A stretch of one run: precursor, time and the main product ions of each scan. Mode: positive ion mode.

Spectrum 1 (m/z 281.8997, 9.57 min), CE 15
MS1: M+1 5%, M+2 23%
MZ|rel_int
123.0802|33
149.1165|50
196.8483|36
198.8453|48
208.0319|62
210.0872|57
232.0797|33
267.1410|100

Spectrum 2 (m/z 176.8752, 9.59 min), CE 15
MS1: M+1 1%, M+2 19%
MZ|rel_int
102.0709|6
103.8586|9
114.8420|10
118.9793|10
119.0912|11
120.8921|11
125.8699|8
126.1252|6
132.8835|8
136.1475|8
137.9924|10
140.8337|13
140.8631|6
145.1609|9
146.1366|6
159.0444|7
163.8596|9
164.1562|7
168.8800|13
170.9368|7
173.7935|9
176.8769|100

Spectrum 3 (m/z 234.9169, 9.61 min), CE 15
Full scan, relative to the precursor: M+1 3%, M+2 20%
MZ|rel_int
113.8981|100
162.0406|54
189.9061|57
190.7773|54
214.0842|30

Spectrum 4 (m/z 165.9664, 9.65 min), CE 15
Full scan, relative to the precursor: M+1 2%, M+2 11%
MZ|rel_int
100.8735|41
105.9312|63
106.9458|54
108.0629|85
112.1243|51
115.8961|63
116.1359|100
121.8456|52
122.9250|52
127.1343|46
128.9004|73
134.9494|44
136.1225|92
139.1772|58
139.9386|48
140.9057|49
145.8784|48
147.1848|62
151.1008|63
156.1669|89
158.9727|51
162.0099|46

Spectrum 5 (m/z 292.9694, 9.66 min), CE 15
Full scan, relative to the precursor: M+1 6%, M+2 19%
MZ|rel_int
165.9654|100
166.9722|65
167.9659|47
186.8702|23
202.0197|21
213.9628|48
225.9989|18
238.9062|25
248.1138|18
257.0203|14
268.9085|25
285.8133|27

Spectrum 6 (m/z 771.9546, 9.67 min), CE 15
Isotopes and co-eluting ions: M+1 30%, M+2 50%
MZ|rel_int
165.9670|100
166.9708|2
167.9647|10
176.8754|15
178.8740|2
292.9696|43
293.9723|4
294.9675|9
419.9711|14
421.9732|3

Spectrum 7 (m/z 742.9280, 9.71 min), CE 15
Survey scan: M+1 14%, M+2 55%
MZ|rel_int
165.9668|100
166.9703|6
167.9651|10
176.8754|46
178.8739|9
190.8885|3
250.9129|6
263.9431|5
292.9702|46
293.9764|4
294.9685|7
314.7868|3
419.9728|10
419.9814|3
452.6998|3

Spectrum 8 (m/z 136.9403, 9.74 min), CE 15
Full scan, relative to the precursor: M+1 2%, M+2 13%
MZ|rel_int
100.0927|37
100.1295|52
103.0482|58
103.0993|44
108.8544|67
108.9223|40
108.9324|45
108.9735|53
110.9075|93
111.8753|33
114.0355|36
116.9737|33
118.0067|56
118.9758|38
122.1268|40
122.9044|40
125.0042|33
127.8682|33
130.9394|100
132.0004|71
133.9381|49
134.1683|33

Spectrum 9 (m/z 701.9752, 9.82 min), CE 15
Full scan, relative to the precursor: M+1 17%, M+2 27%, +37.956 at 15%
MZ|rel_int
156.8862|1
176.8752|22
178.8743|5
212.8515|4
288.9282|1
310.9341|1
316.9579|5
334.9671|6
414.9356|1
452.6902|3
452.7010|3
452.8881|5
454.8879|1
461.9377|2
507.0399|1
507.0515|3
508.0553|2
508.6649|2
566.9147|1
566.9308|1
590.6091|1
701.9745|100

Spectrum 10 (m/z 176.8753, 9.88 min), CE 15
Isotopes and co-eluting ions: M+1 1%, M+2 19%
MZ|rel_int
100.0085|51
109.0911|46
109.9408|59
111.0516|100
113.1236|61
114.8436|59
117.8676|87
120.1287|52
121.0879|38
122.0426|59
124.9212|79
125.1554|41
132.8804|72
137.0488|79
138.0540|31
145.1550|43
157.0325|31
162.0349|43
172.8251|34
173.9776|69
174.0262|67
176.8734|53

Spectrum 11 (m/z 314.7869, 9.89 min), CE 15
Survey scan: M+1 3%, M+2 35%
MZ|rel_int
132.8832|2
176.8757|100
178.8731|18

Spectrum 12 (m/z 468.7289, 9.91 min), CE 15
MZ|rel_int
176.8755|100
178.8727|16

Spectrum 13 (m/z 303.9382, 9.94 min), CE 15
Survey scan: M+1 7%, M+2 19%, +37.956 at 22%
MZ|rel_int
117.0486|5
136.8498|5
139.0510|5
158.1306|4
160.0861|5
191.0029|5
197.1501|6
212.2379|100
213.2434|10
224.9615|5
227.8061|5
236.1912|5
241.8328|5
243.9161|19
243.9970|5
244.9174|4
245.9135|7
256.0320|5
262.1812|6
277.1938|5
278.0812|6
285.9326|5

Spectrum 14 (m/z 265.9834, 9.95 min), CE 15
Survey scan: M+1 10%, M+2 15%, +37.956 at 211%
MZ|rel_int
101.0161|62
111.0792|37
112.0209|38
114.0332|66
123.0931|33
128.0620|52
136.0634|31
138.0244|40
144.0500|33
149.1106|33
166.9782|36
176.0912|72
182.0955|100
184.0829|36
193.1350|40
194.9960|55
204.0152|43
209.8856|38
224.1334|71
238.1240|43
249.2796|71
253.7674|33

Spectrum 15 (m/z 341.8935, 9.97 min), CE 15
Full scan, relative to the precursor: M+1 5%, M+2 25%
MZ|rel_int
110.0429|33
116.0158|89
125.0702|22
132.0690|23
133.0632|26
149.0573|51
165.0506|22
174.0223|31
179.0647|26
186.1078|37
197.0361|56
206.0782|26
209.1074|24
234.0488|50
240.2234|29
240.2343|100
241.1545|33
267.9973|30
269.0650|31
281.0484|61
326.9603|46
326.9671|40

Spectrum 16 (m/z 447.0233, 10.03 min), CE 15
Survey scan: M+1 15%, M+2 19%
MZ|rel_int
120.0774|10
125.0005|7
176.8739|46
178.8727|16
179.1188|6
204.9816|6
208.0595|6
212.8633|8
214.0703|8
225.0493|6
248.0485|6
289.0339|17
306.9207|7
319.9997|10
371.1035|7
385.2514|13
419.9428|8
420.6989|8
421.9326|7
440.2701|10
444.1499|7
447.0238|100

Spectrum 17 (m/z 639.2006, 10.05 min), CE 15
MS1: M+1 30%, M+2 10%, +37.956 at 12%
MZ|rel_int
110.0698|9
122.0716|47
149.0820|13
167.0927|10
176.8743|12
184.0958|17
232.9009|10
253.1098|11
263.0947|15
412.1381|14
412.1502|23
413.1507|9
429.1687|15
429.1782|16
439.1578|25
485.1541|8
523.2189|16
541.2218|100
541.2328|34
542.2301|21
543.2231|14
639.2020|71

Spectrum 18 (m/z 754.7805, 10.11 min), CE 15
MZ|rel_int
176.8772|21
178.8729|6
221.0871|19
265.0157|6
267.0000|8
281.0511|58
326.9631|7
341.0148|13
355.0650|6
355.0761|6
415.0396|7
429.0772|6
429.0913|9
519.5618|6
580.1894|16
601.2104|6
635.4958|5
695.1442|10
708.2476|7
725.8937|7
736.2870|6
754.7816|100

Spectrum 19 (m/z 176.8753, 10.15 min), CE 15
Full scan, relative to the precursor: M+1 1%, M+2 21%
MZ|rel_int
102.0876|19
110.0707|100
111.0731|17
132.8838|17
134.0721|26
142.1672|22
162.0388|38
164.0604|18
165.1358|24

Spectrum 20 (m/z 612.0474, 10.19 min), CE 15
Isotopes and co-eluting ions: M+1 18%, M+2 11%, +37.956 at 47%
MZ|rel_int
147.0682|31
148.0684|41
203.1409|27
218.9078|27
221.0858|70
222.0868|28
222.9903|31
231.0455|28
250.0890|100
250.0972|79
260.9426|77
266.0468|28
266.9998|59
268.9977|63
270.1500|34
346.0208|27
355.0680|65
356.0688|82
357.0643|28
399.0088|31
402.9763|28
479.1087|30

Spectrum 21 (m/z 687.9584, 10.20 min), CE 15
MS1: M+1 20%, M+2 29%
MZ|rel_int
148.0697|14
221.0853|18
222.9878|100
224.9840|18
248.0961|13
260.9391|15
295.1024|14
302.1534|14
323.0041|15
343.0177|20
357.1512|15
442.4048|13
444.9647|15
445.0424|12
447.0368|16
482.1678|18
496.3291|19
630.3455|20
643.0151|21
648.9524|15
668.8257|14
687.9587|24

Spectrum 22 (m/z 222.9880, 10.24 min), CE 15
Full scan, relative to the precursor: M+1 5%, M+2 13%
MZ|rel_int
132.0894|100
134.0611|44
136.0635|95
139.1225|87
163.0989|51
176.0405|92
181.0636|41
184.0384|97
188.1438|77
207.0243|64
207.0603|49
210.0757|74
222.9898|38

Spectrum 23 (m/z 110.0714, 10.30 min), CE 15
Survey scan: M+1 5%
MZ|rel_int
110.0694|100
110.0745|49

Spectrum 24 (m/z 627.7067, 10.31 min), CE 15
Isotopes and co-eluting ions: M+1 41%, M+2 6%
MZ|rel_int
127.0874|16
145.0647|21
152.0748|19
156.1107|22
199.1073|18
247.1131|22
248.8974|92
284.8351|22
314.1766|27
385.2023|21
450.1893|20
453.3475|18
458.8173|39
458.8302|100
499.2374|36
510.2659|34
544.3113|29
551.8322|20
581.8311|18
598.2567|19
626.1559|19
627.7094|26

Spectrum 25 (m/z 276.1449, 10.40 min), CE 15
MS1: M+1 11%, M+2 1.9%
MZ|rel_int
103.0378|5
109.0780|10
122.0701|7
122.9989|6
128.0607|6
129.0715|4
130.0488|5
131.0615|5
151.0857|5
151.1212|6
167.0943|6
171.0372|6
173.0505|13
183.0372|6
183.1460|5
184.1583|5
201.0464|100
202.0476|9
206.1535|5
216.0987|7
216.1237|4
230.1395|22

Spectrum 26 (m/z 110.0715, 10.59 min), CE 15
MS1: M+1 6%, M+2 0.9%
MZ|rel_int
104.5556|20
110.0715|100

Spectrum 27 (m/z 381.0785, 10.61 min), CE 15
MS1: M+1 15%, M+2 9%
MZ|rel_int
109.0752|17
125.0185|20
136.0622|100
139.0548|18
172.0393|25
187.1057|24
188.1115|17
193.0558|19
204.9848|23
222.9855|31
222.9929|34
242.0813|27
242.0887|22
243.0881|21
252.0705|45
264.9899|18
278.0930|29
278.1616|22
296.3512|27
306.1227|26
316.1718|19
325.9873|19

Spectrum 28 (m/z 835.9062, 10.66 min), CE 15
MZ|rel_int
147.0693|7
183.1521|10
207.0316|7
211.1418|8
221.0912|6
226.1168|8
249.0964|9
266.1251|10
268.9999|6
281.0524|5
345.1736|17
357.0687|6
358.0692|5
453.2440|6
525.2535|6
714.8532|10
715.3633|6
731.3700|6
747.3266|5
777.3710|7
827.3937|12
835.9077|100

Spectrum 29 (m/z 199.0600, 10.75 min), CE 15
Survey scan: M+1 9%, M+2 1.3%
MZ|rel_int
108.0449|100
112.0350|34
112.0414|87
113.1022|94
119.0561|56
121.0426|100
123.0529|50
124.0630|65
124.0875|60
135.0909|44
138.0554|29
141.0691|48
145.0893|35
152.0473|50
154.0645|40
155.1220|62
182.1001|37

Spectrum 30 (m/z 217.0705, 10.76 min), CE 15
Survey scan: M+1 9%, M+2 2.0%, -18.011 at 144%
MZ|rel_int
110.0702|46
111.0540|38
112.0387|87
114.1243|30
117.0591|28
119.0603|62
119.0655|40
122.0585|52
123.0548|59
136.0378|100
146.9796|29
149.0920|50
156.0701|42
157.0744|48
162.0386|37
165.0189|35
176.2292|56
179.1175|27
184.0986|38
198.0177|37

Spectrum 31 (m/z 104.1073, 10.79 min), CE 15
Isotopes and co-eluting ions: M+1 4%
MZ|rel_int
100.6234|100

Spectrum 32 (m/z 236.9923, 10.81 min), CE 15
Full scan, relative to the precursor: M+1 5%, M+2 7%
MZ|rel_int
105.0462|4
109.0774|4
119.0480|4
122.0677|5
122.0821|4
124.9994|100
125.9995|6
133.0768|9
139.0547|4
154.0541|5
163.1219|4
166.0608|4
166.0975|6
172.0742|3
179.1570|6
180.0943|4
181.0107|5
193.1047|5
202.0852|4
209.7906|5
220.1692|4
224.1545|6

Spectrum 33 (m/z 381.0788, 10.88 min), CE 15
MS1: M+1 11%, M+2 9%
MZ|rel_int
106.0494|67
112.0426|63
115.0505|74
116.0335|100
119.0604|53
127.0393|65
133.0639|45
136.0612|67
143.0457|61
146.0277|47
157.0612|68
159.0444|51
162.0791|49
165.0689|87
168.1918|45
177.0659|74
216.0812|56
265.1258|52
288.0774|49
320.1587|53
325.2076|48
342.0216|61

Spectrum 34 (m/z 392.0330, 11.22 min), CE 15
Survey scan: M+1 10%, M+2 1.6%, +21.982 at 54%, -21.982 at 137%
MZ|rel_int
106.0066|3
124.9377|77
128.9541|2
142.9478|19
180.0241|4
186.9130|2
256.9798|13
272.0755|5
290.0854|49
291.0844|7
374.0225|100
375.0250|9
376.0267|4
392.0326|47

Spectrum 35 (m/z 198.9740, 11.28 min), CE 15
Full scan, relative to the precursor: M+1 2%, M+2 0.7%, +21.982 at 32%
MZ|rel_int
101.8735|41
103.0505|80
104.0684|65
106.0134|40
113.9662|49
116.8832|86
118.1101|100
121.0332|61
123.0563|92
126.9586|96
133.9398|43
139.0257|43
141.0723|55
155.0620|47
166.8836|53
172.0654|57
177.1122|48
179.1974|67
180.0081|53
182.0706|53
186.0766|47
198.9755|98

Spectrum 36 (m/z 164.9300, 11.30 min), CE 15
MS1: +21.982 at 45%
MZ|rel_int
148.0458|100

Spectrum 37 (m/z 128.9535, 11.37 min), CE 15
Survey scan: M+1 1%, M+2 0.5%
MZ|rel_int
121.1795|93
122.3475|100

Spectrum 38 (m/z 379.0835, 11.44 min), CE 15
MZ|rel_int
116.9924|2
124.9377|6
128.9530|26
164.9293|18
186.9118|12
198.9743|100
199.9754|2
203.0541|9
206.9419|9
218.9398|18
228.9220|6
234.9165|3
268.9792|6
286.9895|96
287.9936|10
340.8766|2
340.8841|2

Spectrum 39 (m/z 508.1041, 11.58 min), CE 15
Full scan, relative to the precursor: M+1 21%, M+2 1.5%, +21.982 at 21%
MZ|rel_int
119.0351|5
136.0617|100
137.0649|6
142.0872|3
200.9319|14
216.9865|8
231.0442|4
250.0922|11
288.0647|3
293.1001|5
296.9536|5
315.0802|15
347.0829|4
348.0706|10
357.0647|4
395.0463|4
403.0691|4
413.0557|5
437.1521|11
450.0170|4
459.1322|10
486.1066|5

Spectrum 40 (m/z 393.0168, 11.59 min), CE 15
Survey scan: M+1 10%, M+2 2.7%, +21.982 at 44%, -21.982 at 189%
MZ|rel_int
124.9377|28
142.9482|72
159.0279|24
160.0338|2
181.0097|100
182.0124|6
196.9588|2
238.9700|4
256.9795|52
291.0656|4
291.0731|2
393.0145|10

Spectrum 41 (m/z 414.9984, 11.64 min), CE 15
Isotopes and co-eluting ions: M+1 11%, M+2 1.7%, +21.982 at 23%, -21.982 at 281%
MZ|rel_int
128.9538|2
129.8448|3
142.9511|4
153.0684|2
164.9302|53
181.0092|100
182.0156|5
188.0590|6
202.9916|13
203.9892|3
205.2309|2
216.0862|4
256.9772|3
278.9628|3
302.1444|2
313.0512|48
314.0516|6
324.9849|2
326.9667|6
396.9897|2
415.0002|17

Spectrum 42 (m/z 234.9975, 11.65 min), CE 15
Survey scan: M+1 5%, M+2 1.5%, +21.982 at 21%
MZ|rel_int
100.0751|62
123.0547|40
125.0747|36
126.0548|47
127.1194|71
133.0888|67
136.0622|42
140.0898|42
147.0433|44
149.0842|35
149.1034|36
150.0923|44
151.1170|42
154.0894|56
164.9283|77
165.0891|38
166.0969|65
168.1115|38
189.1238|33
207.0983|100
216.0877|47
218.9244|49

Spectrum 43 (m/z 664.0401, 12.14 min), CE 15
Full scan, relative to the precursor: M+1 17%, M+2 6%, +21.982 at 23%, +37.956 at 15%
MZ|rel_int
119.0103|8
120.9653|7
136.0623|24
147.0915|31
198.9780|6
200.9325|18
212.9323|7
214.0725|8
266.9424|13
293.0975|10
296.9534|15
312.0493|16
314.9636|100
315.9673|8
330.0594|21
334.0308|27
359.1017|8
432.0059|6
437.1506|27
450.0165|81
451.0225|11
566.1929|20

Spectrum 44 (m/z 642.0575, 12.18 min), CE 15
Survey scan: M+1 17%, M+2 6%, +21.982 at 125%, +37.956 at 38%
MZ|rel_int
119.0355|3
136.0618|100
137.0656|7
176.9949|2
330.0593|5
410.0281|3
428.0350|40
429.0334|7
429.0480|3

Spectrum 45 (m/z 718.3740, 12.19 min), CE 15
MZ|rel_int
112.0896|19
127.0839|19
129.1008|25
136.0609|19
175.1214|20
180.0860|44
181.0920|39
185.0376|16
185.0958|24
199.1044|28
211.1425|17
257.0755|24
348.0688|17
351.2239|17
560.2017|16
580.7968|17
623.9904|76
624.6562|100
624.9854|16
657.3431|17
700.6116|21
709.3583|25

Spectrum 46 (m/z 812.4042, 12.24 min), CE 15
MZ|rel_int
101.0701|6
102.0536|3
112.0395|6
120.0811|9
129.0659|9
129.1034|10
136.0759|5
150.0563|3
153.0648|4
200.1046|4
201.0872|4
209.0901|3
212.1183|4
217.0832|3
225.0966|4
226.1170|4
702.0269|3
715.6288|3
786.4272|4
791.5936|3
809.1974|6
812.4008|100

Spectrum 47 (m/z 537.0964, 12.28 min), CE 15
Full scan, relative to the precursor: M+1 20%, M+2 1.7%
MZ|rel_int
114.0374|3
119.0354|3
130.0502|5
131.0454|4
136.0621|100
137.0650|5
142.0864|4
177.0329|6
184.0973|4
231.0430|5
261.1258|7
288.0649|2
293.0982|10
312.0482|3
330.0594|3
335.0829|2
410.0243|4
428.0359|7
437.1504|22
438.1542|4
439.1482|3
508.0013|7

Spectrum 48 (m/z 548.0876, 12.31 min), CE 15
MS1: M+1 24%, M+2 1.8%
MZ|rel_int
131.0450|5
136.0615|100
177.0320|8
200.9330|8
214.0714|6
231.0438|6
293.0981|13
296.9549|5
312.0458|15
312.0527|8
314.9636|9
315.0791|10
330.0592|17
334.0315|17
395.0466|7
413.0553|6
428.0370|10
431.9990|6
437.1502|18
438.1539|5
459.1297|8
486.1049|8

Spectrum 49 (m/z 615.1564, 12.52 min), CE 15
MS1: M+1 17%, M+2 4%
MZ|rel_int
130.0500|17
131.0455|20
153.0658|7
177.0330|23
179.0290|7
181.0607|9
185.0380|25
186.0405|10
187.0340|8
199.0709|11
231.0433|100
232.0460|42
233.0404|39
235.0203|12
236.0232|7
237.0163|12
288.0641|7
355.0733|17
356.0757|20
357.0704|36
411.0813|8
486.1122|7

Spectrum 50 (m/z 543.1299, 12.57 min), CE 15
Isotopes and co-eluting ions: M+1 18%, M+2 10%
MZ|rel_int
126.8768|1
136.0621|1
166.9035|1
543.1287|100

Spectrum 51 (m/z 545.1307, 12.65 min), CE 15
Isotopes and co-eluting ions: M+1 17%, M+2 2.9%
MZ|rel_int
139.0878|1
141.1013|1
142.0979|1
169.0977|1
174.0352|1
174.0420|2
182.1757|5
187.1075|2
201.0851|1
214.0014|1
225.1224|2
226.1492|1
255.1112|1
317.8591|1
410.0942|1
469.3171|1
479.7689|1
482.9689|2
488.1176|2
526.1412|1
527.0840|1
545.1310|100

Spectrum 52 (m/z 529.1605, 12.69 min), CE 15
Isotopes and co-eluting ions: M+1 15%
MZ|rel_int
120.9669|1
129.1008|3
136.0611|2
166.1281|1
198.9744|2
200.9320|5
231.0455|1
305.0847|2
306.0894|2
312.0491|2
314.9607|4
347.0928|7
348.0986|13
349.0980|3
365.0929|2
365.1078|9
366.1078|14
367.1085|7
468.1346|2
468.1465|2
469.1386|4
529.1607|100

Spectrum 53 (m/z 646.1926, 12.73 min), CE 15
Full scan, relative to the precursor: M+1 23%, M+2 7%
MZ|rel_int
113.0349|4
126.0236|5
130.0469|5
136.0592|9
136.0625|21
142.0260|100
143.0286|6
164.0692|7
170.0760|5
185.0965|20
213.0896|5
229.0889|6
235.0211|5
235.1219|5
241.0815|5
410.0257|5
421.0797|4
508.0092|9
517.2516|6
527.1604|5
642.5135|7
646.1959|5

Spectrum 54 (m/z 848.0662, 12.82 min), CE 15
MZ|rel_int
110.0722|100
120.0791|53
129.1033|53
226.1188|42
691.3621|83
756.5726|50
758.6446|39
779.1237|55
789.3868|53
801.3965|41
828.5532|42
830.1483|62
835.7267|37
835.7559|41
837.7603|45
839.5817|45
840.4060|45
842.4365|52
844.2914|42
844.4528|55
845.0507|40
846.4426|50

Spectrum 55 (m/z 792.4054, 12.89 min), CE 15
MZ|rel_int
112.0876|47
120.0793|91
120.0833|90
129.0667|51
129.1027|100
136.0773|89
198.1247|64
269.1271|53
535.9398|46
692.1234|49
714.0602|68
715.2370|46
724.3484|52
742.9957|71
747.6798|46
750.8050|50
769.3168|50
780.5548|47
782.6201|56
784.4388|56
789.9897|61
792.4136|67

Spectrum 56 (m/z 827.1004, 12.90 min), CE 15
MZ|rel_int
110.0721|65
115.0850|29
120.0808|100
129.1013|52
136.0763|40
167.0815|30
169.0966|36
372.1981|35
524.3602|29
710.6708|29
738.4981|34
754.1160|38
767.7971|51
769.3963|39
780.4333|36
793.4089|34
795.0052|50
814.3786|32
816.2990|30
818.3969|40
818.7405|31
825.5687|38

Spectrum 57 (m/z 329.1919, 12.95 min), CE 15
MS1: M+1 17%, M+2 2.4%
MZ|rel_int
109.0748|13
112.0875|14
115.0875|22
116.0722|26
124.0852|22
130.0976|19
140.0770|10
146.8701|20
152.0820|25
158.0941|16
158.9989|13
175.1143|21
175.1192|51
230.1373|13
233.1400|14
240.2669|100
240.2728|40
241.2667|14
255.1386|23
255.1486|29
272.1691|11
329.1877|36

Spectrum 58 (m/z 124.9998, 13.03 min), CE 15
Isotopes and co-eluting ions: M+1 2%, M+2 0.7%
MZ|rel_int
100.3084|92
124.9973|100

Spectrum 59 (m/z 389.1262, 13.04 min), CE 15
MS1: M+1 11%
MZ|rel_int
104.1085|32
124.9991|4
128.0710|17
129.1033|5
130.0824|7
130.0862|13
131.0865|5
146.9822|100
149.0245|10
152.0508|13
164.1052|7
165.1098|7
180.1018|13
184.0735|24
191.1187|5
206.0533|66
206.0593|36
207.0601|7
210.1104|6
225.1227|36
255.1351|4
371.1208|10

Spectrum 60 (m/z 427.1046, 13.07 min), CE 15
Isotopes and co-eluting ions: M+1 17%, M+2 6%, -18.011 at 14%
MZ|rel_int
119.0395|4
121.1375|4
136.0620|63
144.8381|5
158.0374|5
158.9508|15
164.0079|13
166.9552|7
184.9661|46
187.9386|4
210.0592|4
220.9080|5
230.8172|4
244.0396|100
245.0399|8
245.0467|8
245.8406|6
263.1215|6
350.0245|13
351.1424|4
386.9612|4
388.7291|5

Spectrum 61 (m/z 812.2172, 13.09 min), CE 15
MZ|rel_int
120.0812|100
129.1017|79
130.0530|51
136.0611|86
155.0786|60
175.1012|54
184.0740|53
237.1275|57
240.0943|50
242.0747|62
378.0111|51
428.0377|51
621.0558|52
720.5422|50
726.1620|49
729.6351|71
750.3549|64
759.3607|86
781.0680|79
790.1958|54
806.7211|71
810.4445|52

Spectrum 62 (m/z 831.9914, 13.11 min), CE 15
MZ|rel_int
120.0809|33
147.0674|16
169.0989|18
207.0355|17
221.0848|100
267.0026|61
281.0482|76
281.0555|64
282.0472|16
341.0151|33
342.0167|20
355.0645|59
355.0734|90
356.0680|51
357.0659|35
400.9841|25
486.4729|17
738.1151|17
809.9672|16
822.9288|18
824.9185|16
829.5945|22

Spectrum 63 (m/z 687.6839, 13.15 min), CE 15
MZ|rel_int
110.0703|27
129.1032|68
143.0809|23
171.0781|31
184.0716|35
197.1071|25
209.0293|41
239.1484|31
240.0992|23
240.1315|23
264.1348|24
343.0151|61
417.7296|23
510.9526|28
527.6873|22
616.2907|24
629.1886|23
665.3448|23
682.0110|57
682.3369|23
682.3491|23
687.6818|100

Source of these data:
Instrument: Waters SYNAPT G2-S
